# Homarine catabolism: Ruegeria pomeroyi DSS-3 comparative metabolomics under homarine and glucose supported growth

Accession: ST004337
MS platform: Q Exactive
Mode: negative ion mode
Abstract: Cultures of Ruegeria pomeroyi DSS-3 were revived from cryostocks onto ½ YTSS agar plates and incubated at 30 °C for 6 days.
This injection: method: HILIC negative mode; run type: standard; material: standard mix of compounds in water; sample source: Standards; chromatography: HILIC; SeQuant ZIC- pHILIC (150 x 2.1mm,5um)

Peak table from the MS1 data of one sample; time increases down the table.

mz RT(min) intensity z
86.023 19.53 3.6e5 -
218.068 19.53 5.6e4 -
168.041 19.53 5.1e4 -
115.014 19.55 6.5e4 -
61.017 19.59 1.4e5 -
164.065 19.59 4.7e4 -
115.050 19.62 4.4e4 -
61.005 19.64 4.5e4 -
171.102 19.64 3.7e4 -
184.062 19.65 1.1e5 -
117.045 19.65 6.3e4 -
239.105 19.65 5.1e4 -
192.077 19.65 4.9e4 -
229.084 19.65 4.8e4 -
115.029 19.65 3.7e4 -
214.081 19.67 1.2e5 -
150.958 19.67 4.0e4 -
61.017 19.70 1.1e5 -
146.054 19.70 6.8e4 -
149.035 19.70 5.9e4 -
79.029 19.70 5.5e4 -
125.071 19.70 3.9e4 -
206.068 19.73 4.4e4 -
92.032 19.75 5.0e4 -
153.066 19.75 3.9e4 -
283.637 19.76 4.0e4 -
61.003 19.78 7.5e4 -
218.104 19.80 3.7e4 -
207.088 19.81 5.0e4 -
141.066 19.81 3.8e4 -
156.939 19.81 3.7e4 -
172.051 19.83 4.9e4 -
95.060 19.84 4.6e4 -
153.030 19.86 4.0e4 -
176.057 19.87 4.9e4 -
105.935 19.89 4.2e4 -
187.062 19.90 2.1e5 -
173.046 19.90 1.8e5 -
211.073 19.90 5.0e4 -
157.011 19.90 4.5e4 -
125.071 19.90 4.1e4 -
190.062 19.90 4.1e4 -
61.036 19.92 1.1e5 -
165.041 19.92 5.4e4 -
82.048 19.92 4.4e4 -
168.077 19.92 3.7e4 -
61.017 19.95 1.2e5 -
174.974 19.95 6.4e4 -
194.905 19.95 4.1e4 -
155.045 19.98 5.3e4 -
61.026 19.98 4.8e4 -
241.084 19.98 3.8e4 -
66.008 20.00 3.0e5 -
95.024 20.00 2.9e5 -
199.073 20.00 6.4e4 -
200.057 20.00 5.4e4 -
165.019 20.00 4.1e4 -
322.918 20.00 4.0e4 -
84.989 20.01 5.4e4 -
61.009 20.01 5.0e4 -
84.044 20.01 4.1e4 -
135.038 20.01 4.0e4 -
93.033 20.03 1.3e5 -
258.944 20.03 3.7e4 -
198.955 20.04 6.5e4 -
73.016 20.09 4.2e4 -
61.026 20.14 4.4e4 -
115.002 20.15 3.8e4 -
237.089 20.15 3.8e4 -
246.930 20.15 3.8e4 -
243.100 20.17 4.9e4 -
257.947 20.18 4.1e4 -
99.055 20.18 3.9e4 -
207.088 20.23 4.4e4 -
241.084 20.23 4.3e4 -
213.089 20.23 4.2e4 -
196.062 20.23 3.8e4 -
143.035 20.23 3.8e4 -
137.046 20.25 5.9e4 -
146.024 20.25 4.4e4 -
143.070 20.25 3.9e4 -
173.957 20.25 3.7e4 -
150.958 20.26 4.3e4 -
230.967 20.28 4.1e4 -
158.035 20.29 5.0e4 -
101.023 20.32 2.1e5 -
167.057 20.32 4.5e4 -
61.009 20.32 4.2e4 -
71.013 20.34 5.5e4 -
157.011 20.34 4.5e4 -
61.027 20.34 3.7e4 -
94.003 20.36 9.3e4 -
107.037 20.36 5.3e4 -
124.050 20.37 2.4e5 -
122.071 20.37 4.7e4 -
185.046 20.37 4.4e4 -
117.045 20.37 4.3e4 -
226.803 20.37 4.2e4 -
237.124 20.39 5.5e4 -
103.039 20.39 4.8e4 -
61.004 20.39 4.3e4 -
147.055 20.39 4.0e4 -
127.014 20.39 3.8e4 -
149.035 20.40 4.4e4 -
97.003 20.40 4.1e4 -
196.062 20.42 5.4e4 -
61.005 20.42 4.4e4 -
79.029 20.43 3.9e4 -
173.977 20.48 4.6e4 -
257.947 20.48 4.2e4 -
61.014 20.50 5.3e4 -
80.011 20.50 4.6e4 -
158.035 20.53 5.2e4 -
241.084 20.53 4.6e4 -
219.088 20.54 4.3e4 -
61.026 20.54 4.1e4 -
155.045 20.56 5.9e4 -
61.016 20.56 5.7e4 -
137.054 20.56 4.8e4 -
115.029 20.56 4.7e4 -
153.066 20.56 4.5e4 -
76.987 20.57 2.0e5 -
181.072 20.57 6.3e4 -
73.016 20.57 6.3e4 -
226.073 20.57 5.1e4 -
97.003 20.57 4.8e4 -
246.099 20.57 3.9e4 -
146.024 20.57 3.8e4 -
199.073 20.59 4.3e4 -
99.007 20.59 3.8e4 -
220.084 20.62 4.3e4 -
61.036 20.64 5.7e4 -
134.981 20.65 1.3e5 -
61.036 20.65 9.5e4 -
243.100 20.65 4.8e4 -
253.902 20.65 4.1e4 -
215.068 20.65 3.8e4 -
143.070 20.67 4.1e4 -
61.017 20.68 1.0e5 -
185.046 20.68 3.8e4 -
101.023 20.70 2.1e5 -
165.019 20.70 3.8e4 -
157.011 20.70 3.7e4 -
227.201 20.71 4.1e4 -
142.040 20.73 5.9e4 -
151.070 20.73 5.7e4 -
134.046 20.73 5.4e4 -
206.068 20.73 4.2e4 -
143.035 20.73 4.1e4 -
214.080 20.79 1.1e5 -
207.088 20.79 7.6e4 -
149.962 20.79 4.5e4 -
119.048 20.79 4.4e4 -
153.066 20.79 4.3e4 -
226.073 20.79 4.2e4 -
255.100 20.81 5.6e4 -
246.930 20.81 4.3e4 -
123.030 20.81 4.2e4 -
156.939 20.82 3.8e4 -
226.800 20.84 4.2e4 -
338.895 20.87 4.4e4 -
156.041 20.87 4.3e4 -
117.091 20.87 3.9e4 -
116.958 20.89 4.2e4 -
123.055 20.90 3.2e5 -
149.046 20.90 2.8e5 -
230.104 20.90 6.2e4 -
229.084 20.90 6.1e4 -
155.045 20.90 5.9e4 -
192.077 20.90 5.9e4 -
167.057 20.90 4.6e4 -
79.029 20.90 4.3e4 -
211.073 20.90 4.2e4 -
85.003 20.90 3.9e4 -
227.105 20.90 3.8e4 -
61.017 20.92 9.7e4 -
226.796 20.92 3.7e4 -
95.024 20.93 3.6e5 -
125.034 20.93 3.0e5 -
93.045 20.93 6.2e4 -
102.018 20.93 4.8e4 -
139.014 20.93 4.1e4 -
112.003 20.93 3.9e4 -
88.003 20.95 1.6e5 -
241.084 20.95 4.5e4 -
143.035 20.95 3.9e4 -
127.050 20.96 1.2e5 -
220.084 20.98 5.6e4 -
213.089 20.98 5.4e4 -
115.029 20.98 4.4e4 -
199.073 20.98 4.3e4 -
157.011 20.98 4.2e4 -
242.104 20.98 4.0e4 -
143.107 20.99 1.3e5 -
110.024 20.99 1.0e5 -
164.065 20.99 4.6e4 -
122.024 20.99 4.2e4 -
61.002 21.01 1.1e5 -
103.039 21.03 3.6e4 -
61.017 21.04 9.9e4 -
232.924 21.07 4.3e4 -
214.081 21.09 1.2e5 -
173.977 21.09 5.1e4 -
94.992 21.13 1.5e5 -
171.102 21.13 3.7e4 -
126.019 21.17 5.0e4 -
189.041 21.17 4.0e4 -
107.037 21.21 4.9e4 -
207.953 21.21 4.5e4 -
220.084 21.23 4.9e4 -
115.029 21.24 5.3e4 -
61.026 21.24 5.3e4 -
80.011 21.24 3.9e4 -
90.009 21.26 2.7e5 -
203.057 21.26 7.6e4 -
218.068 21.26 6.9e4 -
255.100 21.26 6.4e4 -
246.099 21.26 6.0e4 -
158.071 21.26 6.0e4 -
241.084 21.26 5.7e4 -
217.073 21.26 5.5e4 -
230.068 21.26 5.3e4 -
158.035 21.26 5.1e4 -
158.054 21.26 5.0e4 -
61.014 21.26 4.6e4 -
211.073 21.26 4.5e4 -
188.093 21.26 4.2e4 -
258.944 21.26 3.9e4 -
217.084 21.26 3.8e4 -
163.051 21.26 3.8e4 -
232.924 21.26 3.7e4 -
215.068 21.26 3.6e4 -
95.024 21.27 2.9e5 -
148.062 21.29 4.3e4 -
139.061 21.29 3.7e4 -
84.989 21.38 5.7e4 -
115.029 21.38 5.2e4 -
155.035 21.38 4.2e4 -
121.040 21.40 3.2e5 -
119.024 21.40 1.7e5 -
108.055 21.40 1.1e5 -
97.003 21.40 6.8e4 -
112.014 21.40 5.1e4 -
178.072 21.40 4.9e4 -
153.066 21.40 4.8e4 -
164.065 21.40 4.7e4 -
176.065 21.40 4.7e4 -
143.035 21.40 4.7e4 -
243.100 21.40 4.5e4 -
215.093 21.40 4.4e4 -
151.070 21.40 4.0e4 -
218.104 21.40 4.0e4 -
164.057 21.40 3.7e4 -
108.044 21.40 3.6e4 -
109.003 21.40 3.6e4 -
99.055 21.41 4.1e4 -
156.907 21.43 2.0e5 -
226.795 21.43 5.4e4 -
143.070 21.43 5.1e4 -
61.004 21.43 4.3e4 -
160.909 21.45 8.0e4 -
213.074 21.46 1.1e5 -
117.045 21.46 4.5e4 -
158.908 21.48 6.1e4 -
122.071 21.48 4.2e4 -
208.949 21.48 4.2e4 -
180.041 21.51 3.8e4 -
192.077 21.52 4.9e4 -
173.977 21.52 4.7e4 -
206.068 21.52 4.5e4 -
117.091 21.52 4.4e4 -
83.032 21.52 4.0e4 -
61.017 21.54 9.2e4 -
135.038 21.54 3.7e4 -
115.002 21.55 4.9e4 -
147.019 21.57 3.8e4 -
143.045 21.62 3.9e4 -
61.017 21.63 9.8e4 -
149.962 21.63 4.0e4 -
182.056 21.65 7.4e4 -
79.029 21.65 4.9e4 -
230.068 21.65 4.4e4 -
123.038 21.65 4.1e4 -
110.035 21.66 3.2e5 -
146.035 21.66 1.7e5 -
193.072 21.66 1.2e5 -
161.082 21.66 1.0e5 -
210.078 21.66 9.1e4 -
176.082 21.66 6.6e4 -
147.055 21.66 5.9e4 -
213.089 21.66 5.3e4 -
123.030 21.66 5.2e4 -
185.046 21.66 4.9e4 -
93.045 21.66 4.9e4 -
112.050 21.66 4.7e4 -
207.953 21.66 4.2e4 -
240.089 21.66 4.1e4 -
139.061 21.66 3.9e4 -
246.930 21.66 3.8e4 -
143.035 21.66 3.7e4 -
227.201 21.66 3.6e4 -
219.088 21.68 5.4e4 -
190.062 21.69 4.5e4 -
75.007 21.71 3.4e5 -
61.036 21.71 1.1e5 -
115.014 21.71 7.5e4 -
85.003 21.71 5.4e4 -
121.003 21.71 4.1e4 -
237.089 21.71 4.0e4 -
136.014 21.73 4.2e4 -
151.070 21.74 4.1e4 -
214.081 21.77 9.6e4 -
61.017 21.79 1.1e5 -
158.035 21.79 7.8e4 -
199.073 21.79 5.1e4 -
96.019 21.79 4.3e4 -
242.104 21.79 4.1e4 -
111.055 21.80 2.4e5 -
95.060 21.80 4.8e4 -
162.030 21.82 6.5e4 -
137.054 21.82 5.0e4 -
156.041 21.83 5.6e4 -
146.024 21.83 4.3e4 -
148.062 21.85 4.2e4 -
134.046 21.87 4.7e4 -
226.791 21.88 4.3e4 -
230.068 21.90 4.0e4 -
149.962 21.90 3.8e4 -
61.005 21.93 4.4e4 -
103.039 21.94 4.6e4 -
338.895 21.96 4.5e4 -
61.014 21.97 4.8e4 -
157.086 21.97 4.2e4 -
116.019 21.97 4.1e4 -
61.017 21.99 9.7e4 -
134.046 21.99 5.2e4 -
71.013 22.01 5.4e4 -
107.037 22.01 4.2e4 -
143.070 22.02 4.7e4 -
207.953 22.02 4.5e4 -
280.905 22.04 5.6e4 -
96.044 22.05 5.6e4 -
199.170 22.05 5.4e4 -
119.035 22.05 5.1e4 -
192.077 22.05 4.5e4 -
122.071 22.05 3.8e4 -
102.018 22.08 4.2e4 -
116.019 22.08 4.0e4 -
241.084 22.11 4.3e4 -
61.009 22.11 4.0e4 -
76.987 22.13 1.3e5 -
213.074 22.13 1.1e5 -
124.014 22.13 3.7e4 -
246.930 22.16 4.0e4 -
61.017 22.19 7.2e4 -
218.104 22.19 4.1e4 -
157.086 22.21 3.8e4 -
226.793 22.22 4.5e4 -
244.084 22.22 4.0e4 -
194.905 22.22 3.8e4 -
61.027 22.24 5.8e4 -
150.958 22.24 4.2e4 -
112.050 22.25 4.6e4 -
153.066 22.25 4.6e4 -
96.019 22.25 4.3e4 -
189.041 22.29 4.8e4 -
185.046 22.29 4.7e4 -
194.056 22.29 4.6e4 -
181.072 22.29 4.1e4 -
139.014 22.29 3.8e4 -
229.084 22.30 6.8e4 -
158.035 22.30 6.4e4 -
107.037 22.30 5.7e4 -
137.054 22.32 4.3e4 -
192.077 22.32 4.2e4 -
211.073 22.32 4.0e4 -
71.013 22.33 5.1e4 -
99.008 22.33 4.5e4 -
171.102 22.33 3.9e4 -
121.059 22.35 5.5e4 -
61.002 22.38 1.4e5 -
238.948 22.38 1.1e5 -
144.974 22.38 3.7e4 -
322.918 22.39 4.9e4 -
61.008 22.41 3.9e4 -
167.045 22.43 4.0e4 -
123.030 22.46 5.4e4 -
188.093 22.46 4.2e4 -
76.990 22.47 2.2e5 -
226.793 22.47 4.2e4 -
61.017 22.49 1.7e5 -
61.009 22.49 5.2e4 -
157.011 22.49 4.7e4 -
199.073 22.50 4.6e4 -
214.081 22.53 9.9e4 -
149.962 22.53 4.5e4 -
116.019 22.53 3.9e4 -
132.983 22.55 3.5e5 -
135.038 22.55 5.3e4 -
184.062 22.57 1.0e5 -
